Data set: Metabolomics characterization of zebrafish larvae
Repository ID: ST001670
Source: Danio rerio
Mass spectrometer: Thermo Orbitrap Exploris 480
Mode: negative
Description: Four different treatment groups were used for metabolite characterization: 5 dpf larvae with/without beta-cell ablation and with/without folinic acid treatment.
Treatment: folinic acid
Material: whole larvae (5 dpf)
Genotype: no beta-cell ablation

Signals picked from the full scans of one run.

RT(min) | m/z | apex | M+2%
2.62 | 227.793 | 5.6e4 | -
2.62 | 203.544 | 5.5e4 | -
2.63 | 547.295 | 5.8e5 | -
2.63 | 89.024 | 5.3e5 | -
2.63 | 257.176 | 5.1e5 | -
2.63 | 869.517 | 4.2e5 | -
2.63 | 123.902 | 4.1e5 | -
2.63 | 227.129 | 3.9e5 | -
2.63 | 213.113 | 2.9e5 | -
2.63 | 214.833 | 1.9e5 | -
2.63 | 809.515 | 1.8e5 | -
2.63 | 125.900 | 1.7e5 | -
2.63 | 212.835 | 1.7e5 | -
2.63 | 821.516 | 1.3e5 | -
2.63 | 164.047 | 1.1e5 | -
2.63 | 159.030 | 1.0e5 | -
2.63 | 406.100 | 9.2e4 | -
2.63 | 216.830 | 8.8e4 | -
2.63 | 545.279 | 8.5e4 | -
2.63 | 188.065 | 7.4e4 | -
2.63 | 758.498 | 6.7e4 | -
2.63 | 195.078 | 6.6e4 | -
2.63 | 561.156 | 5.8e4 | -
2.64 | 117.019 | 5.0e5 | -
2.64 | 787.652 | 4.0e5 | -
2.64 | 747.519 | 3.3e5 | -
2.64 | 161.009 | 3.2e5 | -
2.64 | 786.649 | 2.8e5 | -
2.64 | 98.172 | 2.6e5 | -
2.64 | 895.533 | 1.9e5 | -
2.64 | 350.164 | 1.4e5 | -
2.64 | 359.171 | 8.3e4 | -
2.64 | 867.541 | 7.4e4 | -
2.64 | 158.939 | 7.2e4 | -
2.64 | 364.143 | 6.4e4 | -
2.64 | 338.164 | 6.3e4 | -
2.64 | 846.527 | 6.0e4 | -
2.65 | 178.815 | 3.2e5 | -
2.65 | 385.065 | 2.3e5 | -
2.65 | 176.817 | 2.0e5 | -
2.65 | 454.329 | 1.6e5 | -
2.65 | 180.813 | 1.4e5 | -
2.65 | 535.198 | 6.8e4 | -
2.66 | 170.057 | 3.1e5 | -
2.66 | 126.031 | 2.5e5 | -
2.66 | 206.034 | 1.4e5 | -
2.66 | 290.197 | 1.1e5 | -
2.66 | 252.091 | 9.5e4 | -
2.66 | 214.060 | 7.2e4 | -
2.66 | 217.058 | 6.5e4 | -
2.66 | 140.047 | 6.2e4 | -
2.66 | 154.087 | 6.1e4 | -
2.66 | 274.104 | 6.0e4 | -
2.66 | 304.213 | 5.9e4 | -
2.68 | 200.002 | 2.2e5 | -
2.68 | 287.198 | 1.8e5 | -
2.68 | 315.694 | 1.8e5 | -
2.68 | 309.700 | 1.4e5 | -
2.68 | 185.013 | 1.4e5 | -
2.68 | 116.934 | 1.3e5 | -
2.68 | 871.531 | 1.2e5 | -
2.68 | 230.960 | 1.1e5 | -
2.68 | 290.143 | 1.1e5 | -
2.68 | 245.140 | 7.8e4 | -
2.68 | 232.958 | 6.6e4 | -
2.68 | 404.092 | 5.6e4 | -
2.68 | 883.421 | 5.5e4 | -
2.69 | 220.767 | 4.7e5 | -
2.69 | 315.182 | 4.5e5 | -
2.69 | 313.696 | 4.4e5 | -
2.69 | 311.698 | 3.9e5 | -
2.69 | 859.532 | 3.7e5 | -
2.69 | 222.017 | 2.8e5 | -
2.69 | 226.761 | 2.1e5 | -
2.69 | 251.981 | 2.0e5 | -
2.69 | 229.108 | 1.9e5 | -
2.69 | 249.983 | 1.8e5 | -
2.69 | 391.286 | 1.7e5 | -
2.69 | 431.229 | 1.6e5 | -
2.69 | 375.112 | 1.2e5 | -
2.69 | 187.061 | 1.2e5 | -
2.69 | 348.148 | 7.9e4 | -
2.69 | 427.097 | 7.2e4 | -
2.69 | 260.936 | 7.2e4 | -
2.69 | 345.155 | 5.8e4 | -
2.70 | 159.103 | 2.4e5 | -
2.70 | 301.683 | 1.5e5 | -
2.70 | 333.192 | 1.2e5 | -
2.70 | 225.008 | 1.2e5 | -
2.70 | 196.998 | 1.2e5 | -
2.70 | 325.083 | 1.1e5 | -
2.70 | 393.007 | 1.1e5 | -
2.70 | 305.679 | 1.1e5 | -
2.70 | 179.844 | 1.1e5 | -
2.70 | 298.959 | 9.8e4 | -
2.70 | 384.185 | 7.9e4 | -
2.70 | 258.938 | 7.7e4 | -
2.71 | 167.028 | 3.5e5 | -
2.71 | 401.161 | 2.3e5 | -
2.71 | 303.681 | 1.7e5 | -
2.71 | 285.271 | 1.6e5 | -
2.71 | 92.727 | 1.4e5 | -
2.71 | 411.115 | 1.3e5 | -
2.71 | 384.102 | 1.2e5 | -
2.71 | 225.017 | 1.2e5 | -
2.71 | 278.107 | 1.1e5 | -
2.71 | 181.842 | 1.0e5 | -
2.71 | 176.850 | 6.1e4 | -
2.71 | 342.059 | 6.1e4 | -
2.71 | 815.674 | 5.7e4 | -
2.72 | 171.848 | 4.5e5 | -
2.72 | 157.087 | 3.6e5 | -
2.72 | 336.149 | 2.3e5 | -
2.72 | 216.981 | 2.3e5 | -
2.72 | 409.117 | 1.3e5 | -
2.72 | 201.040 | 1.2e5 | -
2.72 | 226.021 | 1.0e5 | -
2.72 | 296.962 | 1.0e5 | -
2.72 | 172.106 | 8.7e4 | -
2.72 | 519.260 | 7.6e4 | -
2.72 | 784.641 | 5.6e4 | -
2.72 | 202.091 | 5.6e4 | -
2.73 | 173.118 | 3.2e5 | -
2.73 | 301.166 | 2.0e5 | -
2.73 | 292.094 | 1.5e5 | -
2.73 | 387.145 | 1.5e5 | -
2.73 | 299.187 | 1.1e5 | -
2.73 | 872.537 | 7.1e4 | -
2.73 | 210.008 | 6.2e4 | -
2.74 | 326.270 | 5.5e5 | -
2.74 | 264.935 | 3.3e5 | -
2.74 | 397.114 | 2.6e5 | -
2.74 | 183.502 | 2.3e5 | -
2.74 | 392.084 | 2.3e5 | -
2.74 | 187.134 | 2.2e5 | -
2.74 | 256.784 | 2.1e5 | -
2.74 | 165.056 | 1.8e5 | -
2.74 | 507.202 | 1.6e5 | -
2.74 | 298.941 | 1.2e5 | -
2.74 | 322.133 | 1.2e5 | -
2.74 | 196.536 | 1.1e5 | -
2.74 | 328.213 | 8.9e4 | -
2.74 | 417.213 | 8.9e4 | -
2.74 | 270.117 | 8.6e4 | -
2.74 | 214.029 | 8.5e4 | -
2.74 | 368.011 | 8.5e4 | -
2.74 | 174.086 | 6.9e4 | -
2.74 | 240.160 | 5.7e4 | -
2.74 | 283.285 | 5.7e4 | -
2.75 | 140.986 | 4.6e5 | -
2.75 | 266.933 | 3.1e5 | -
2.75 | 246.992 | 2.7e5 | -
2.75 | 189.077 | 2.4e5 | -
2.75 | 519.202 | 2.2e5 | -
2.75 | 260.780 | 2.0e5 | -
2.75 | 117.092 | 2.0e5 | -
2.75 | 247.003 | 1.6e5 | -
2.75 | 310.097 | 1.6e5 | -
2.75 | 269.746 | 1.5e5 | -
2.75 | 300.939 | 1.0e5 | -
2.75 | 288.128 | 1.0e5 | -
2.75 | 334.133 | 1.0e5 | -
2.75 | 243.124 | 8.8e4 | -
2.75 | 225.113 | 7.9e4 | -
2.75 | 214.108 | 6.5e4 | -
2.75 | 347.208 | 6.2e4 | -
2.75 | 200.031 | 6.0e4 | -
2.75 | 327.175 | 5.5e4 | -
2.77 | 229.145 | 6.1e5 | -
2.77 | 79.030 | 4.8e5 | -
2.77 | 184.001 | 4.0e5 | -
2.77 | 288.055 | 3.9e5 | -
2.77 | 104.025 | 3.8e5 | -
2.77 | 258.782 | 3.7e5 | -
2.77 | 267.748 | 2.2e5 | -
2.77 | 265.110 | 2.1e5 | -
2.77 | 165.019 | 2.1e5 | -
2.77 | 186.067 | 2.1e5 | -
2.77 | 313.050 | 1.6e5 | -
2.77 | 172.528 | 9.0e4 | -
2.77 | 340.143 | 8.0e4 | -
2.77 | 155.108 | 7.0e4 | -
2.77 | 331.140 | 6.7e4 | -
2.77 | 329.233 | 6.5e4 | -
2.77 | 287.036 | 6.1e4 | -
2.77 | 285.171 | 6.0e4 | -
2.78 | 311.071 | 4.5e5 | -
2.78 | 183.103 | 3.7e5 | -
2.78 | 275.150 | 2.2e5 | -
2.78 | 92.727 | 1.7e5 | -
2.78 | 537.213 | 1.5e5 | -
2.78 | 287.150 | 1.5e5 | -
2.78 | 286.969 | 1.4e5 | -
2.78 | 188.002 | 1.4e5 | -
2.78 | 327.274 | 1.4e5 | -
2.78 | 211.134 | 1.4e5 | -
2.78 | 329.270 | 1.3e5 | -
2.78 | 192.034 | 1.3e5 | -
2.78 | 255.124 | 1.2e5 | -
2.78 | 215.093 | 1.2e5 | -
2.78 | 153.086 | 1.1e5 | -
2.78 | 265.750 | 1.1e5 | -
2.78 | 379.252 | 1.1e5 | -
2.78 | 773.534 | 1.1e5 | -
2.78 | 897.548 | 1.1e5 | -
2.78 | 216.012 | 9.4e4 | -
2.78 | 197.082 | 9.4e4 | -
2.78 | 273.134 | 9.3e4 | -
2.78 | 316.991 | 9.3e4 | -
2.78 | 310.133 | 9.3e4 | -
2.78 | 310.283 | 9.0e4 | -
2.78 | 92.838 | 8.9e4 | -
2.78 | 127.004 | 8.8e4 | -
2.78 | 545.279 | 8.5e4 | -
2.78 | 138.050 | 8.2e4 | -
2.78 | 147.947 | 7.9e4 | -
2.78 | 205.867 | 6.5e4 | -
2.78 | 148.040 | 6.2e4 | -
2.78 | 403.197 | 6.1e4 | -
2.78 | 271.744 | 6.1e4 | -
2.78 | 232.064 | 5.9e4 | -
2.78 | 243.087 | 5.5e4 | -
2.79 | 101.024 | 3.5e5 | -
2.79 | 114.936 | 2.7e5 | -
2.79 | 224.060 | 1.6e5 | -
2.79 | 241.108 | 1.6e5 | -
2.79 | 170.082 | 1.2e5 | -
2.79 | 303.138 | 9.1e4 | -
2.79 | 216.830 | 7.0e4 | -
2.79 | 143.482 | 6.6e4 | -
2.79 | 127.999 | 6.3e4 | -
2.79 | 156.042 | 5.5e4 | -
2.80 | 475.066 | 3.1e5 | -
2.80 | 512.269 | 3.0e5 | -
2.80 | 193.051 | 2.6e5 | -
2.80 | 204.067 | 2.4e5 | -
2.80 | 250.075 | 1.9e5 | -
2.80 | 294.062 | 1.7e5 | -
2.80 | 364.122 | 1.6e5 | -
2.80 | 550.279 | 1.0e5 | -
2.80 | 146.908 | 8.0e4 | -
2.80 | 276.127 | 6.2e4 | -
2.81 | 251.059 | 3.9e5 | -
2.81 | 399.145 | 2.7e5 | -
2.81 | 265.978 | 2.7e5 | -
2.81 | 267.976 | 2.5e5 | -
2.81 | 246.073 | 2.1e5 | -
2.81 | 106.041 | 1.8e5 | -
2.81 | 571.117 | 1.6e5 | -
2.81 | 300.157 | 1.5e5 | -
2.81 | 266.107 | 1.4e5 | -
2.81 | 220.055 | 1.2e5 | -
2.81 | 145.087 | 1.1e5 | -
2.81 | 112.015 | 1.1e5 | -
2.81 | 224.026 | 1.0e5 | -
2.81 | 472.114 | 1.0e5 | -
2.81 | 257.102 | 9.3e4 | -
2.81 | 257.139 | 9.1e4 | -
2.81 | 143.071 | 8.7e4 | -
2.81 | 201.077 | 7.1e4 | -
2.81 | 273.171 | 6.8e4 | -
2.82 | 517.211 | 5.2e5 | -
2.82 | 88.004 | 4.2e5 | -
2.82 | 238.076 | 4.0e5 | -
2.82 | 123.902 | 3.5e5 | -
2.82 | 265.075 | 3.4e5 | -
2.82 | 222.029 | 2.9e5 | -
2.82 | 236.093 | 2.3e5 | -
2.82 | 378.168 | 2.0e5 | -
2.82 | 378.069 | 1.8e5 | -
2.82 | 241.073 | 1.5e5 | -
2.82 | 406.154 | 1.3e5 | -
2.82 | 168.041 | 1.2e5 | -
2.82 | 200.056 | 8.6e4 | -
2.82 | 477.250 | 7.3e4 | -
2.82 | 203.869 | 7.1e4 | -
2.82 | 226.145 | 7.1e4 | -
2.82 | 221.073 | 6.4e4 | -
2.82 | 271.155 | 6.3e4 | -
2.82 | 105.038 | 5.8e4 | -
2.82 | 445.244 | 5.8e4 | -
2.83 | 217.108 | 2.8e5 | -
2.83 | 280.119 | 2.3e5 | -
2.83 | 286.204 | 1.1e5 | -
2.83 | 169.087 | 1.0e5 | -
2.83 | 312.629 | 1.0e5 | -
2.83 | 237.088 | 9.0e4 | -
2.83 | 189.528 | 8.8e4 | -
2.83 | 112.052 | 8.4e4 | -
2.83 | 413.182 | 7.8e4 | -
2.83 | 207.103 | 7.7e4 | -
2.83 | 225.077 | 7.4e4 | -
2.83 | 289.058 | 5.7e4 | -
2.85 | 255.078 | 4.8e5 | -
2.85 | 193.035 | 3.4e5 | -
2.85 | 837.544 | 2.7e5 | -
2.85 | 297.088 | 2.6e5 | -
2.85 | 589.338 | 2.2e5 | -
2.85 | 319.140 | 2.2e5 | -
2.85 | 343.149 | 2.2e5 | -
2.85 | 322.123 | 2.1e5 | -
2.85 | 214.833 | 1.9e5 | -
2.85 | 125.900 | 1.9e5 | -
2.85 | 271.039 | 1.7e5 | -
2.85 | 286.003 | 1.6e5 | -
2.85 | 212.835 | 1.6e5 | -
2.85 | 578.134 | 1.5e5 | -
2.85 | 296.096 | 1.4e5 | -
2.85 | 233.030 | 1.2e5 | -
2.85 | 248.060 | 1.1e5 | -
2.85 | 444.123 | 1.1e5 | -
2.85 | 591.353 | 1.0e5 | -
2.85 | 201.113 | 8.8e4 | -
2.85 | 191.020 | 8.1e4 | -
2.85 | 155.071 | 7.6e4 | -
2.85 | 215.129 | 7.6e4 | -
2.85 | 898.552 | 7.0e4 | -
2.85 | 221.801 | 6.5e4 | -
2.85 | 127.897 | 6.0e4 | -
2.85 | 643.089 | 5.9e4 | -
2.85 | 128.018 | 5.9e4 | -
2.85 | 377.218 | 5.9e4 | -
2.85 | 259.119 | 5.6e4 | -
2.86 | 359.092 | 4.6e5 | -
2.86 | 97.030 | 4.1e5 | -
2.86 | 531.300 | 4.0e5 | -
2.86 | 529.786 | 4.0e5 | -
2.86 | 309.280 | 3.5e5 | -
2.86 | 113.024 | 3.1e5 | -
2.86 | 342.141 | 2.8e5 | -
2.86 | 157.051 | 2.7e5 | -
2.86 | 130.931 | 2.0e5 | -
2.86 | 228.084 | 1.5e5 | -
2.86 | 447.260 | 1.0e5 | -
2.86 | 132.929 | 1.0e5 | -
2.86 | 223.798 | 8.4e4 | -
2.86 | 300.628 | 8.3e4 | -
2.86 | 593.369 | 7.7e4 | -
2.86 | 489.082 | 6.6e4 | -
2.86 | 173.082 | 6.1e4 | -
2.86 | 127.040 | 5.6e4 | -
2.87 | 192.067 | 6.0e5 | -
2.87 | 206.082 | 5.1e5 | -
2.87 | 282.081 | 2.4e5 | -
2.87 | 301.636 | 2.2e5 | -
2.87 | 204.104 | 1.8e5 | -
2.87 | 220.065 | 1.7e5 | -
2.87 | 202.108 | 1.6e5 | -
2.87 | 529.285 | 1.6e5 | -
2.87 | 230.013 | 1.5e5 | -
2.87 | 358.670 | 1.4e5 | -
2.87 | 75.009 | 1.3e5 | -
2.87 | 245.103 | 1.2e5 | -
2.87 | 248.005 | 1.1e5 | -
2.87 | 252.091 | 9.3e4 | -
2.87 | 291.145 | 7.6e4 | -
2.87 | 417.213 | 7.1e4 | -
2.87 | 274.112 | 6.4e4 | -
2.87 | 213.077 | 5.6e4 | -
2.88 | 88.004 | 4.4e5 | -
2.88 | 276.074 | 4.1e5 | -
2.88 | 308.117 | 3.5e5 | -
2.88 | 211.098 | 2.6e5 | -
2.88 | 266.015 | 2.5e5 | -
2.88 | 389.055 | 2.4e5 | -
2.88 | 375.143 | 1.8e5 | -
2.88 | 103.004 | 1.5e5 | -
2.88 | 299.621 | 1.4e5 | -
2.88 | 319.176 | 1.3e5 | -
2.88 | 187.098 | 1.2e5 | -
2.88 | 307.031 | 1.2e5 | -
2.88 | 257.049 | 1.2e5 | -
2.88 | 554.288 | 1.1e5 | -
2.88 | 290.644 | 1.1e5 | -
2.88 | 162.023 | 1.0e5 | -
2.88 | 528.344 | 8.8e4 | -
2.88 | 403.197 | 8.6e4 | -
2.88 | 279.233 | 7.6e4 | -
2.88 | 744.561 | 6.7e4 | -
2.88 | 239.093 | 6.1e4 | -
2.88 | 177.063 | 5.8e4 | -
2.89 | 85.030 | 5.9e5 | -
2.89 | 599.320 | 5.5e5 | -
2.89 | 586.314 | 5.0e5 | -
2.89 | 600.329 | 4.8e5 | -
2.89 | 493.244 | 4.2e5 | -
2.89 | 563.347 | 4.0e5 | -
2.89 | 571.289 | 3.9e5 | -
2.89 | 564.329 | 3.8e5 | -
2.89 | 597.304 | 3.7e5 | -
2.89 | 356.098 | 3.5e5 | -
2.89 | 595.289 | 3.4e5 | -
2.89 | 632.347 | 3.0e5 | -
2.89 | 760.513 | 3.0e5 | -
2.89 | 489.180 | 2.9e5 | -
2.89 | 578.346 | 2.7e5 | -
2.89 | 522.284 | 2.4e5 | -
2.89 | 607.349 | 2.4e5 | -
2.89 | 554.346 | 2.3e5 | -
2.89 | 160.025 | 2.2e5 | -
